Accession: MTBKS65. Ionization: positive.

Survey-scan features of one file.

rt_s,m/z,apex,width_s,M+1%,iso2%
1556,1118.763,1.0e4,29,-,-
1556,1133.742,9.7e3,29,-,-
1556,195.087,9.7e3,14,-,-
1558,380.037,1.4e4,31,-,-
1558,309.997,1.4e4,53,-,-
1558,117.589,1.1e4,150,-,-
1558,223.610,1.1e4,21,-,-
1561,610.274,2.5e4,77,-,-
1561,224.185,1.7e4,18,-,-
1563,495.114,1.4e4,75,-,-
1563,1121.730,1.4e4,117,-,-
1563,1104.703,1.1e4,32,-,-
1563,540.622,5.6e3,23,-,-
1565,249.206,1.9e4,22,-,-
1567,198.185,1.6e4,51,-,-
1567,391.284,1.0e4,47,-,-
1567,540.938,9.1e3,36,-,-
1567,540.929,5.7e3,17,-,-
1569,188.019,1.7e4,41,-,-
1572,405.201,8.8e3,36,-,-
1575,188.016,1.6e4,14,-,-
1575,199.029,1.1e4,23,-,-
1577,249.206,1.9e4,10,-,-
1577,117.590,9.9e3,46,-,-
1579,266.230,1.7e4,25,-,-
1579,1102.622,9.5e3,113,-,-
1583,551.852,2.4e4,8,-,-
1583,188.016,2.0e4,81,-,-
1583,189.018,1.3e4,50,-,-
1583,376.021,5.9e3,11,-,-
1585,224.185,2.1e4,21,-,-
1585,142.097,1.1e4,33,-,-
1587,223.608,1.1e4,31,-,-
1590,381.035,2.5e4,23,-,-
1590,308.000,1.6e4,32,-,-
1591,1101.735,1.1e4,27,-,-
1593,195.087,9.7e3,45,-,-
1593,267.236,9.0e3,45,-,-
1595,308.000,1.2e4,18,-,-
1595,541.274,1.0e4,14,-,-
